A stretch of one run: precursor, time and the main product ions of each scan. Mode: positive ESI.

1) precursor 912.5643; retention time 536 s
strong (>30%): 912.5645
medium (5-30%): 184.0782 226.9507 504.3187 560.2776 841.5429 854.5215 909.5842 910.5244 910.5863
weak (<5%): 226.9320 368.3017 526.2694 584.2462 584.3069 621.3356 840.5451 842.5349

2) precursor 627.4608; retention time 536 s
strong (>30%): 209.1164 337.2320 349.2368 627.4681
medium (5-30%): 235.1207 311.3026 319.2184 330.1971 333.2030 333.2350 335.2155 347.2136 348.2323 351.2028 624.0547 624.6096 625.4039 625.4340

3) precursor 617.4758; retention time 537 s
strong (>30%): 617.4718
medium (5-30%): 321.2040 349.2297 351.2486 352.2498 615.4569
weak (<5%): 322.1985 323.1845 323.2148 324.2009 333.2376 335.2036 337.2413 350.2383 614.4704 614.5157 615.3427 615.5256

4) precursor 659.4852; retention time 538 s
strong (>30%): 365.2258 657.4596 659.4857
medium (5-30%): 221.1173 265.1446 333.2383 335.2538 349.2157 349.2426 350.2469 351.2531 366.2201 367.2122 379.2373 403.2662 656.4042 656.4569 656.5097

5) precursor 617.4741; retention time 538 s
strong (>30%): 351.2492 617.4724
medium (5-30%): 321.2031 323.2143 349.2323 352.2531 615.4665
weak (<5%): 209.1139 305.2194 322.2024 324.2238 333.2406 349.1836 350.2289 353.2617 614.4379 614.4922

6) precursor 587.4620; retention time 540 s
strong (>30%): 293.2074 321.2404 587.4563
medium (5-30%): 239.2411 275.1949 279.2296 289.2087 293.1339 294.1968 303.2309 317.2381 319.2148 322.2410 323.2212 331.2256 333.2228 585.3771 585.4460

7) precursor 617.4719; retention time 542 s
strong (>30%): 617.4713
medium (5-30%): 321.2003 323.2152 349.2321 351.2461
weak (<5%): 305.2088 321.1365 322.2040 324.2236 325.2282 333.2344 335.2169 350.2345 352.2522 353.2664 615.4183 615.4567

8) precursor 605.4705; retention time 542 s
strong (>30%): 349.2290 603.4571 605.4672
medium (5-30%): 209.1141 249.1460 347.2187 350.2354 351.2461 603.3475
weak (<5%): 200.9431 209.0748 210.1108 279.2310 307.1886 348.2135 602.2986 602.4691 603.2887

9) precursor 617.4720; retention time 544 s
strong (>30%): 617.4724
medium (5-30%): 321.2005 323.2164 349.2357 351.2489
weak (<5%): 305.2067 322.2062 324.2229 331.2420 333.2372 335.2011 350.2328 351.1725 352.2526 353.2596 540.0048 585.4351 615.4487

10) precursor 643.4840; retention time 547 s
strong (>30%): 641.4744 643.4870
medium (5-30%): 333.2423 347.2267 349.2282 350.2321 351.2442
weak (<5%): 158.9637 195.1084 207.1343 275.1136 277.2099 319.2288 347.1255 348.2235 389.2195 640.4484 641.3274

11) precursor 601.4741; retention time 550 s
strong (>30%): 307.2235 319.2181 321.2403 343.1851 599.4376 601.4770
medium (5-30%): 226.9362 226.9638 289.2047 305.2093 319.1806 332.2333 335.2224 344.1952 347.2064 347.2308 349.2392 598.4567

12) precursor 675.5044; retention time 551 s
strong (>30%): 673.4918 675.5140
medium (5-30%): 225.1140 331.2173 333.2314 349.2361 363.2613 378.1968 379.2458 380.2346 381.2152 391.2366 641.4722 643.4483 643.4920 672.5128 673.2935 673.4049

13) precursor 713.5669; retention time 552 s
strong (>30%): 713.5695
medium (5-30%): 164.9219 333.2390 363.2973 421.2354 421.2560 454.3324 455.3168 710.5046 710.5643 711.5372
weak (<5%): 133.0970 245.2159 319.2408 645.5660 709.5157 710.4401 711.4255

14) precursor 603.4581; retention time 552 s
strong (>30%): 349.2289 601.4525 603.4596
medium (5-30%): 209.1181 305.2130 307.1909 307.2241 319.2226 320.2213 321.1954 321.2371 333.2292 335.2164 344.2028 347.2269 350.2329 600.3740 601.3666

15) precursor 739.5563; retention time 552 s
strong (>30%): 736.5923 737.5592
medium (5-30%): 142.9441 226.9430 253.1811 293.2182 327.2179 333.2202 425.2926 445.2490 453.2964 454.3024 500.9847 602.3112 735.5172 735.5535 736.4682 737.4502

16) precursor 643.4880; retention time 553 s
strong (>30%): 349.2289 641.4705 643.4929
medium (5-30%): 164.9202 235.1300 333.2267 335.2511 345.2016 347.2130 348.2270 351.2189 640.4216
weak (<5%): 209.1232 329.1900 361.2234 361.2527 385.1921 640.4600

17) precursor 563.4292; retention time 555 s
strong (>30%): 561.4483 563.4301
medium (5-30%): 148.0092 151.1339 200.9447 218.9197 226.9539 293.0919 305.2073 306.2176 307.2198 308.2348 331.2283 333.2095 333.2367 334.2479 335.2418
weak (<5%): 561.3401

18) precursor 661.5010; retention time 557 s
strong (>30%): 251.1237
medium (5-30%): 195.0991 207.1364 221.1162 235.1318 237.1084 249.1399 252.1310 265.1426 279.1565 333.2357 349.2313 350.2364 351.2530 379.2434 659.4725 659.5085 661.4974

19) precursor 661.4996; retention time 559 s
strong (>30%): 221.1109 251.1253 661.5037
medium (5-30%): 124.0861 195.1006 207.1369 222.1216 235.1343 237.1089 252.1266 279.1555 333.2376 349.2255 350.2260 351.2437 365.2279 379.2420 659.4820

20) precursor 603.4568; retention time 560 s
strong (>30%): 309.1991 337.2310 603.4609
medium (5-30%): 310.1999 338.2344 600.4701 601.4572
weak (<5%): 158.9510 175.9563 216.9094 307.1975 319.2191 321.2408 333.2307 339.2498 347.2166 347.2529 349.2289

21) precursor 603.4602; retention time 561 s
strong (>30%): 309.2031 337.2336
medium (5-30%): 305.2057 306.1273 307.2420 310.2052 319.2343 321.2340 323.2096 338.2233 600.4560 601.4845
weak (<5%): 135.0099 175.9566 235.2057 307.2094 319.2018 321.2002

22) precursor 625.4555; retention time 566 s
strong (>30%): 589.4777 590.4832 622.0291
medium (5-30%): 226.9553 331.2195 477.9921 540.0109 591.4899 623.0356 625.4512
weak (<5%): 158.9688 216.9120 393.9723 541.0064 587.4553 589.3229 590.3533 623.4760

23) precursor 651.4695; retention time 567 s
strong (>30%): 321.2375 615.4948
medium (5-30%): 317.2527 321.1632 322.2411 331.2222 354.2798 613.4741 616.4956 617.4993 648.5244 649.4809 649.5301 651.4628
weak (<5%): 319.2225 357.1981 615.3775 618.5016

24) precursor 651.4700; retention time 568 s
strong (>30%): 615.4973 616.4941
medium (5-30%): 277.2209 321.2383 331.2238 613.4562 615.3588 615.4369 616.3781 617.4998 648.4538 648.5226 649.5135 651.4679
weak (<5%): 265.2451 291.2314 322.2295 649.4116

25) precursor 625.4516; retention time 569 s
strong (>30%): 589.4801 590.4826 622.0303 623.0356
medium (5-30%): 216.9239 218.9253 226.9508 331.2108 333.2007 333.2333 477.9920 539.9985 558.0193 590.4319 591.4907 622.4596 623.3835 623.4507

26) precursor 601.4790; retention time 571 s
strong (>30%): 319.2251 333.2342 601.4737
medium (5-30%): 158.9619 200.9561 226.9506 309.2026 320.2187 321.2296 334.2446 335.2573 337.2273 338.2356 599.4772
weak (<5%): 196.0835 307.2143 309.1574 337.2038

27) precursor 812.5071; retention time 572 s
strong (>30%): 584.2945 585.2937 812.5067
medium (5-30%): 158.9688 184.0739 185.0766 200.9408 216.9185 226.9336 336.9287 469.3330 520.3210 584.2206 586.3004 749.5861 809.5273 809.5782 810.5990

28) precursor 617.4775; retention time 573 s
strong (>30%): 321.2352 322.2402 323.2178 333.2352 615.4899 617.4686
medium (5-30%): 319.2255 323.2560 324.2254 331.1985 331.2261 332.2232 334.2482 336.2227 337.2300 363.2495 614.4407 614.4894

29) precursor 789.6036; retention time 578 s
strong (>30%): 333.2433 789.6041
medium (5-30%): 148.0060 158.9526 226.9497 331.2175 334.2430 335.2475 495.3394 526.2891 527.3102 533.3522 544.2906 616.4990 787.5265 787.5817
weak (<5%): 541.4618 666.4974

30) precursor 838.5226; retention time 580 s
strong (>30%): 226.9497 584.3008 838.5284
medium (5-30%): 158.9622 200.9519 216.9162 337.0913 362.9202 430.8933 545.3406 584.1970 585.2666 585.3012 586.2777 835.5408
weak (<5%): 835.5903 836.6264 836.6803

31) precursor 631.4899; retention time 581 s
strong (>30%): 337.2313
medium (5-30%): 226.9496 338.2371 631.4887
weak (<5%): 158.9608 377.2631 629.5097

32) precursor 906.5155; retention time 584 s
strong (>30%): 226.9525 838.5280 839.5192 840.5396
medium (5-30%): 158.9672 294.9397 361.2451 362.9025 362.9369 421.0988 584.2108 584.3035 585.2932 838.3673 838.6224 839.3885 841.5430 903.6370

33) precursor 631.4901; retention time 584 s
strong (>30%): 337.2356
medium (5-30%): 158.9642 226.9498 338.2319 629.5065 631.4931
weak (<5%): 333.2363 339.2291 629.4504

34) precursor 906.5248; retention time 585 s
strong (>30%): 838.5312 839.5257
medium (5-30%): 158.9678 200.9427 226.9521 232.8985 336.9274 362.9286 430.9097 498.9095 584.2553 584.2943 838.3052 839.3237 839.4210 840.4818 840.5352 841.5261

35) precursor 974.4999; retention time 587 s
strong (>30%): 838.5245 839.5222
medium (5-30%): 158.9634 226.9553 243.9394 309.1396 362.9305 430.8991 839.4166 840.4765 840.5238 841.4963 841.5451 970.6910
weak (<5%): 167.0760 317.1094 685.3559 687.4442

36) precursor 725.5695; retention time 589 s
strong (>30%): 685.4338 686.4399
medium (5-30%): 469.3265 687.4398 725.5654
weak (<5%): 470.3258

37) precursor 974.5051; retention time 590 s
strong (>30%): 226.9523 838.5264 839.5168 840.5225
medium (5-30%): 216.9234 294.9293 313.2351 362.9313 430.9219 584.2747 584.3282 630.1652 665.4323 837.5375 839.4425 840.4355 841.5450 971.6989

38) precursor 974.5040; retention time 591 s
strong (>30%): 838.5279 839.5317
medium (5-30%): 158.9588 226.9475 336.9273 362.9291 430.9151 516.0320 584.2869 585.3051 836.5101 838.4163 839.4536 840.5358 841.4534 841.5338 906.4858
weak (<5%): 970.6555

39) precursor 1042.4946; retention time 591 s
strong (>30%): 838.5283
medium (5-30%): 158.9661 164.9268 216.9231 226.9513 336.9443 430.9081 584.3163 634.8875 752.6001 836.4721 836.5339 836.6058 838.4278 839.5087 840.5159 841.5277

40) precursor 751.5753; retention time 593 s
strong (>30%): 469.3230 751.5861
medium (5-30%): 216.9252 226.9592 240.1619 333.2344 459.3128 461.2917 469.2028 469.2671 470.3334 487.3423 685.4116 686.4296 717.5668 749.5139 749.5678
weak (<5%): 615.4938

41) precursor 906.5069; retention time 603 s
strong (>30%): 226.9498 362.9218 838.5190 839.5235
medium (5-30%): 158.9639 227.9507 294.9411 298.9607 430.8821 430.9134 498.8994 566.8765 838.3052 838.3653 838.4403 839.4619 840.5311 841.5187

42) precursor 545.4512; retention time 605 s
strong (>30%): 289.2117
medium (5-30%): 135.0029 158.9657 200.9572 279.2284 289.1662 290.1952 291.2045 317.2106 317.2470 339.1514
weak (<5%): 193.0103 202.9516 216.9231 217.0083 270.9762 459.2997

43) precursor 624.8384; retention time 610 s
strong (>30%): 622.0277
medium (5-30%): 158.9651 216.9234 218.9137 226.9541 455.9952 477.9843 539.9893 558.0179 621.9123 623.0313
weak (<5%): 214.9941 308.2900 331.9523 415.9853 475.9973 478.9784 622.9750

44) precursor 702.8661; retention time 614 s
strong (>30%): 158.9632 226.9518
medium (5-30%): 158.9366 294.9424 362.9229
weak (<5%): 175.9630 227.9418 294.9155 298.0278 553.0089

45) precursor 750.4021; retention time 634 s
strong (>30%): 709.3794 710.3806 711.3695
medium (5-30%): 135.0030 158.9671 200.9537 226.9538 709.2229 709.3105 711.2868 712.3162 712.3740
weak (<5%): 208.1387 216.9262 270.9766 325.0276 447.9122 713.3843

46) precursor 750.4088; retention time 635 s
strong (>30%): 709.3754 711.3749
medium (5-30%): 135.0061 158.9558 226.9530 269.9951 270.9655 270.9865 272.9931 693.3453 694.3616 695.3174 709.2744 710.2339 710.3821 711.2957 712.3308 747.6006

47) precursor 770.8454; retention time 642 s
strong (>30%): 226.9515
medium (5-30%): 158.9647 227.9537 294.9342 362.9219
weak (<5%): 162.0500 430.8725 430.9119

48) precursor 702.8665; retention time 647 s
strong (>30%): 226.9498
medium (5-30%): 158.9652 227.9549 294.9366 362.9276
weak (<5%): 158.9051 226.8777 294.9064 430.9032

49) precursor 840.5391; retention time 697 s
strong (>30%): 226.9520 840.5439
medium (5-30%): 158.9656 294.9423 362.9252 430.9165 584.2923 585.2940 586.2852
weak (<5%): 227.9480 298.0324 498.8702 585.2467 703.5472

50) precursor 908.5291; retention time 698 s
strong (>30%): 226.9519 362.9250 840.5371
medium (5-30%): 158.9654 227.9557 294.9057 294.9359 430.9100 498.9072 584.2641 584.3013 841.5427 842.5498
weak (<5%): 156.9885 838.5173 839.5549 840.4019 843.4669

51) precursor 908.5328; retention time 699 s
strong (>30%): 226.9503 362.9258 430.9115 840.5424 841.5537
medium (5-30%): 158.9626 294.9253 294.9529 498.9019 584.3010 585.2996 586.2963 838.5854 841.4653 842.5355 843.5441
weak (<5%): 296.9486 634.8419

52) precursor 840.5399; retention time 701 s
strong (>30%): 226.9503 584.3004 840.5471
medium (5-30%): 158.9678 162.0534 227.9511 294.9417 362.9229 430.9124 585.2595 585.3077 586.2883
weak (<5%): 228.9650 294.8954 298.0292 348.9741 498.9121 585.1766

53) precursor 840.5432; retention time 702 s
strong (>30%): 226.9518 840.5394
medium (5-30%): 158.9651 294.9380 362.9244 430.9136 584.3026 585.3005 586.3058
weak (<5%): 227.9534 363.9283 584.1631 838.5121

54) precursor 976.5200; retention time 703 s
strong (>30%): 226.9502 362.9264 430.9137 840.5345 841.5422 842.5422
medium (5-30%): 243.9361 294.9329 498.8859 584.2893 584.3191 634.8414 714.3661 840.3662 841.4063 842.4796 843.3748 843.5415

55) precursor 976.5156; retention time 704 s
strong (>30%): 226.9507 430.9072 840.5462 841.5456
medium (5-30%): 135.0078 158.9650 294.9420 362.9213 363.9323 431.9171 498.8597 498.9062 584.2439 584.2902 840.3564 841.4267 842.5519
weak (<5%): 498.8154

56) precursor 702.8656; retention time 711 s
strong (>30%): 158.9650 226.9514
medium (5-30%): 227.9587 294.9409 362.9223
weak (<5%): 226.8800 430.9050

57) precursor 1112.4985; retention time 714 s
strong (>30%): 226.9513 430.9118 840.5457 841.5248 841.5443
medium (5-30%): 158.9647 294.9303 294.9445 295.9430 362.9265 498.9074 566.8719 575.4018 634.8929 702.5669 840.4230 841.4069 842.5400

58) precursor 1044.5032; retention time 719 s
strong (>30%): 226.9489 430.9179 840.5439 841.5550
medium (5-30%): 294.9463 362.9235 498.9028 566.9014 840.3969 842.4338 842.5403 843.5462
weak (<5%): 298.1658 498.8701 566.8115 584.2961 770.8135 839.4908

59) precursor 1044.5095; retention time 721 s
strong (>30%): 226.9499 840.5364 841.5462
medium (5-30%): 294.9317 362.8806 362.9251 430.8752 430.9152 498.9140 584.2845 634.8888 840.3998 842.4985 842.5439
weak (<5%): 226.8800 498.8674 840.3024 841.4117

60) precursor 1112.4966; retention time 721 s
strong (>30%): 226.9520 840.5381 841.5422
medium (5-30%): 294.9097 362.9298 430.9088 431.8955 498.9012 502.0320 566.8700 838.4906 840.4110 841.3685 841.4875 842.4614 842.5412 843.5549 976.4990

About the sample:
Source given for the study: animalia
Instrument: maXis
Preparation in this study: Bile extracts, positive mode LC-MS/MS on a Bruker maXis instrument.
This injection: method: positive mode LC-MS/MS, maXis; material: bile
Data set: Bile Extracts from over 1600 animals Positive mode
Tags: Bile Acids, Animals, Bile Salts
Accession: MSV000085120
